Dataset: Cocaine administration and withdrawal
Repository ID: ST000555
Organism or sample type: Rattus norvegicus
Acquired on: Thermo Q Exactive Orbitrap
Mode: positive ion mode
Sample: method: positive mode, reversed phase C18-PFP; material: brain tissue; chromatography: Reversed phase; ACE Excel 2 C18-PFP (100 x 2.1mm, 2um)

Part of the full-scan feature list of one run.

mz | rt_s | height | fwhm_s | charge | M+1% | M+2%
990.9 | 69 | 4.7e5 | 4 | 1 | 31 | 16
280.1 | 69 | 3.5e6 | 2 | 1 | 13 | 7
123.1 | 69 | 3.9e5 | 2 | - | - | -
137.1 | 70 | 9.7e5 | 2 | 1 | 9 | -
114.2 | 70 | 9.5e5 | 2 | 1 | 10 | -
166.1 | 70 | 2.6e5 | 5 | 1 | 18 | -
230.2 | 70 | 2.1e5 | 2 | 1 | 13 | -
675.2 | 73 | 1.4e5 | 2 | 1 | 20 | 20
666.4 | 74 | 1.7e5 | 2 | 1 | 66 | 11
738.8 | 74 | 4.7e5 | 3 | 1 | 52 | 5
316.2 | 74 | 2.3e5 | 2 | 1 | 29 | 18
657.8 | 74 | 1.8e5 | 3 | 1 | 56 | -
747.8 | 75 | 3.5e5 | 2 | 1 | 23 | 7
820.3 | 75 | 9.0e5 | 2 | - | - | -
829.1 | 75 | 6.0e5 | 2 | - | - | -
819.4 | 75 | 1.7e5 | 2 | - | - | -
828.5 | 76 | 2.3e5 | 2 | 1 | 31 | -
901.5 | 76 | 6.6e5 | 3 | - | - | -
982.2 | 76 | 4.2e5 | 2 | 1 | 25 | 8
909.7 | 76 | 3.6e5 | 2 | 1 | 28 | -
202.2 | 76 | 2.4e5 | 2 | 1 | 15 | -
991.3 | 76 | 1.6e5 | 2 | 1 | 14 | -
990.5 | 76 | 1.3e5 | 2 | - | - | -
312.1 | 77 | 2.2e5 | 3 | 1 | 17 | 8
259.1 | 77 | 2.2e5 | 2 | - | - | -
153.1 | 77 | 8.0e5 | 2 | 1 | 7 | -
124.2 | 77 | 5.3e5 | 2 | - | - | -
107.1 | 77 | 3.5e5 | 2 | 1 | 5 | -
139.0 | 77 | 3.1e5 | 3 | 1 | 7 | -
332.0 | 78 | 1.9e5 | 3 | 1 | 16 | 6
225.1 | 78 | 8.7e6 | 2 | 1 | 11 | 2
241.1 | 78 | 3.9e5 | 4 | 1 | 14 | -
330.7 | 78 | 3.5e5 | 2 | - | - | -
348.1 | 78 | 1.3e5 | 2 | 1 | 17 | -
448.7 | 78 | 1.3e5 | 2 | 1 | 16 | -
130.1 | 78 | 6.4e5 | 2 | 1 | 7 | -
353.6 | 78 | 3.9e5 | 2 | 1 | 15 | 5
223.1 | 78 | 3.4e5 | 2 | - | - | -
162.0 | 78 | 2.6e5 | 2 | - | - | -
147.1 | 78 | 1.9e5 | 2 | - | - | -
288.7 | 78 | 1.5e5 | 2 | - | - | -
233.2 | 80 | 3.4e5 | 2 | 1 | 16 | 6
374.1 | 80 | 2.3e5 | 2 | - | - | -
488.7 | 80 | 5.6e5 | 2 | 1 | 17 | 6
186.1 | 80 | 6.8e6 | 2 | 1 | 10 | 1
429.8 | 80 | 1.0e6 | 2 | 1 | 20 | 4
673.2 | 80 | 5.5e5 | 2 | - | - | -
429.0 | 80 | 2.5e5 | 2 | - | - | -
375.0 | 80 | 2.3e5 | 2 | 1 | 19 | -
222.1 | 80 | 1.6e5 | 2 | - | - | -
182.2 | 81 | 1.7e6 | 2 | 1 | 12 | 3
245.1 | 81 | 1.1e6 | 3 | 1 | 13 | 2
425.7 | 81 | 2.2e5 | 2 | 1 | 19 | -
190.1 | 81 | 1.9e5 | 2 | - | - | -
370.9 | 81 | 1.7e5 | 2 | 1 | 21 | 10
326.1 | 81 | 1.5e5 | 2 | 1 | 19 | -
118.2 | 82 | 3.6e5 | 4 | - | - | -
196.1 | 82 | 7.7e5 | 2 | 1 | 10 | -
174.2 | 82 | 1.7e5 | 2 | - | - | -
119.1 | 83 | 9.6e5 | 2 | 1 | 6 | -
238.1 | 83 | 8.8e5 | 2 | 1 | 13 | -
136.0 | 83 | 4.9e5 | 2 | 1 | 10 | -
150.9 | 84 | 2.8e5 | 2 | - | - | -
181.1 | 84 | 1.8e5 | 4 | - | - | -
386.0 | 85 | 2.2e5 | 2 | - | - | -
164.1 | 85 | 2.1e5 | 2 | 1 | 14 | -
145.2 | 85 | 1.7e5 | 18 | - | - | -
152.1 | 86 | 2.4e5 | 2 | - | - | -
135.1 | 86 | 2.4e5 | 2 | - | - | -
312.7 | 87 | 4.3e5 | 2 | - | - | -
468.4 | 87 | 3.0e5 | 1 | 1 | 11 | -
268.1 | 87 | 1.6e5 | 2 | 1 | 18 | -
252.2 | 87 | 3.0e5 | 2 | 1 | 16 | -
132.1 | 88 | 2.7e7 | 2 | 1 | 6 | 1
262.8 | 88 | 9.9e5 | 2 | 1 | 10 | -
538.0 | 88 | 3.0e5 | 2 | - | - | -
86.3 | 88 | 1.6e5 | 2 | - | - | -
276.1 | 88 | 1.3e5 | 2 | 1 | 21 | -
262.2 | 88 | 1.4e5 | 3 | - | - | -
284.0 | 90 | 1.7e6 | 2 | 1 | 12 | 2
269.0 | 90 | 3.4e6 | 2 | 1 | 13 | 2
551.8 | 90 | 7.0e5 | 1 | 1 | 28 | 6
536.8 | 90 | 2.5e6 | 1 | 1 | 21 | 4
698.8 | 90 | 1.7e5 | 2 | - | - | -
804.2 | 90 | 1.4e5 | 1 | 1 | 43 | -
402.8 | 91 | 1.4e6 | 2 | 1 | 21 | 3
402.0 | 91 | 2.9e5 | 2 | - | - | -
135.1 | 91 | 2.8e7 | 2 | 1 | 7 | 1
399.8 | 91 | 3.1e5 | 2 | 1 | 28 | -
399.1 | 91 | 1.6e5 | 1 | - | - | -
132.2 | 91 | 2.3e7 | 2 | 1 | 6 | -
265.8 | 91 | 1.1e6 | 2 | 1 | 14 | -
265.1 | 91 | 1.3e5 | 2 | - | - | -
262.8 | 92 | 5.2e5 | 2 | - | - | -
159.1 | 94 | 4.6e5 | 2 | 1 | 11 | -
126.2 | 95 | 3.7e5 | 2 | 1 | 15 | -
212.0 | 96 | 2.3e5 | 2 | 1 | 19 | -
194.1 | 96 | 1.6e5 | 2 | - | - | -
294.1 | 96 | 2.6e6 | 2 | 1 | 13 | -
180.2 | 96 | 5.7e5 | 2 | - | - | -
288.1 | 97 | 3.0e5 | 2 | 1 | 17 | -
371.1 | 98 | 6.8e5 | 2 | 1 | 20 | 4
285.0 | 98 | 3.2e5 | 2 | 1 | 12 | -
183.1 | 100 | 2.5e5 | 2 | 1 | 19 | -
198.1 | 101 | 2.9e5 | 2 | 1 | 19 | -
285.0 | 101 | 2.5e5 | 2 | 1 | 15 | 6
179.2 | 101 | 1.4e5 | 2 | - | - | -
209.1 | 104 | 1.2e7 | 2 | 1 | 12 | 1
298.0 | 105 | 1.3e5 | 2 | 1 | 23 | -
249.1 | 106 | 1.7e5 | 2 | - | - | -
290.1 | 108 | 1.3e5 | 2 | 1 | 14 | -
96.1 | 108 | 3.0e5 | 7 | - | - | -
413.9 | 111 | 1.6e5 | 2 | 1 | 20 | -
239.1 | 111 | 1.3e5 | 2 | 1 | 13 | -
360.2 | 111 | 2.8e5 | 2 | 1 | 19 | -
174.2 | 112 | 2.0e7 | 2 | 1 | 9 | 1
173.4 | 112 | 1.1e6 | 2 | - | - | -
347.0 | 112 | 6.5e5 | 2 | 1 | 22 | 3
346.2 | 112 | 1.5e5 | 2 | - | - | -
151.2 | 112 | 1.8e5 | 2 | - | - | -
172.3 | 112 | 1.3e5 | 2 | - | - | -
247.1 | 112 | 2.3e5 | 2 | 1 | 16 | -
339.0 | 112 | 1.3e5 | 2 | 1 | 25 | 21
166.1 | 113 | 2.3e7 | 2 | 1 | 9 | 1
330.8 | 113 | 7.5e5 | 2 | 1 | 21 | -
198.1 | 114 | 3.3e6 | 2 | 1 | 9 | 2
328.1 | 116 | 1.2e6 | 3 | 1 | 18 | 4
360.2 | 116 | 1.8e5 | 2 | - | - | -
428.6 | 116 | 1.4e5 | 2 | 1 | 14 | -
343.1 | 118 | 1.4e5 | 2 | - | - | -
210.0 | 118 | 1.3e5 | 2 | - | - | -
520.0 | 118 | 5.3e5 | 2 | 1 | 25 | 7
269.1 | 119 | 1.1e6 | 2 | 1 | 13 | 7
196.1 | 119 | 3.5e5 | 2 | - | - | -
133.1 | 120 | 1.8e5 | 2 | - | - | -
150.1 | 120 | 1.3e5 | 2 | - | - | -
220.1 | 122 | 4.8e6 | 2 | 1 | 10 | 2
438.7 | 122 | 4.6e5 | 2 | 1 | 14 | -
460.9 | 122 | 1.8e5 | 1 | 1 | 20 | 13
384.2 | 122 | 2.2e5 | 2 | 1 | 25 | -
374.3 | 123 | 1.5e5 | 2 | - | - | -
357.3 | 123 | 1.4e5 | 2 | - | - | -
358.0 | 123 | 1.5e6 | 2 | 1 | 26 | 5
374.9 | 123 | 1.2e6 | 2 | 1 | 16 | 3
714.9 | 123 | 4.5e5 | 2 | 1 | 27 | -
95.9 | 123 | 2.5e5 | 4 | - | - | -
316.3 | 123 | 1.6e5 | 2 | 1 | 26 | -
386.2 | 123 | 1.4e5 | 2 | - | - | -
342.1 | 124 | 2.0e5 | 2 | 1 | 19 | -
212.1 | 125 | 1.4e5 | 2 | - | - | -
438.9 | 126 | 2.5e5 | 2 | - | - | -
186.1 | 126 | 1.6e5 | 20 | - | - | -
469.4 | 127 | 9.9e5 | 2 | 1 | 7 | -
625.6 | 127 | 5.5e5 | 2 | - | - | -
375.8 | 127 | 2.7e5 | 2 | - | - | -
625.1 | 127 | 1.9e5 | 4 | - | - | -
403.2 | 128 | 1.4e5 | 2 | 1 | 22 | -
357.9 | 129 | 2.3e5 | 2 | 1 | 21 | -
162.1 | 129 | 2.1e5 | 2 | - | - | -
501.2 | 131 | 1.9e5 | 2 | 1 | 27 | 14
499.1 | 131 | 1.7e5 | 2 | 1 | 32 | -
367.1 | 131 | 7.8e5 | 2 | 1 | 20 | 4
210.1 | 133 | 1.6e7 | 2 | 1 | 13 | 2
419.0 | 133 | 5.1e5 | 2 | 1 | 32 | 5
404.9 | 133 | 3.9e5 | 2 | 1 | 31 | 8
418.4 | 133 | 2.4e5 | 2 | - | - | -
196.1 | 133 | 9.1e5 | 2 | 1 | 11 | -
413.9 | 133 | 3.4e5 | 2 | 1 | 28 | -
471.9 | 133 | 5.0e5 | 2 | - | - | -
399.9 | 133 | 2.9e5 | 2 | 1 | 25 | -
706.9 | 133 | 2.2e5 | 2 | 1 | 24 | 4
205.1 | 134 | 2.8e7 | 2 | 1 | 11 | 1
408.9 | 134 | 1.9e6 | 2 | 1 | 18 | 3
188.1 | 134 | 2.0e5 | 2 | 1 | 14 | -
288.2 | 134 | 1.5e5 | 2 | 1 | 17 | -
408.2 | 134 | 1.4e5 | 2 | - | - | -
256.0 | 135 | 4.5e5 | 2 | 1 | 14 | -
431.1 | 136 | 1.4e5 | 2 | - | - | -
494.9 | 137 | 2.3e5 | 2 | - | - | -
465.0 | 137 | 6.5e5 | 2 | - | - | -
696.6 | 137 | 2.5e5 | 2 | - | - | -
95.5 | 137 | 1.4e5 | 8 | - | - | -
316.2 | 138 | 1.6e5 | 2 | 1 | 16 | -
507.9 | 141 | 1.3e5 | 3 | 1 | 9 | -
130.2 | 141 | 3.1e6 | 2 | 1 | 10 | -
225.9 | 142 | 1.7e5 | 2 | - | - | -
146.2 | 144 | 1.3e5 | 2 | - | - | -
626.1 | 147 | 2.1e5 | 2 | 1 | 16 | 10
300.1 | 148 | 5.0e5 | 3 | 1 | 16 | 3
114.2 | 148 | 3.7e5 | 3 | - | - | -
596.3 | 148 | 5.0e5 | 2 | - | - | -
224.1 | 148 | 3.1e5 | 2 | 1 | 15 | -
477.3 | 148 | 1.8e5 | 2 | - | - | -
237.1 | 148 | 1.6e5 | 2 | 1 | 18 | -
794.3 | 148 | 1.5e5 | 2 | - | - | -
253.9 | 148 | 1.4e5 | 2 | 1 | 15 | -
440.1 | 149 | 1.7e5 | 2 | - | - | -
435.8 | 150 | 1.6e5 | 2 | 1 | 28 | -
96.1 | 151 | 3.0e5 | 17 | - | - | -
469.7 | 151 | 9.3e5 | 2 | - | - | -
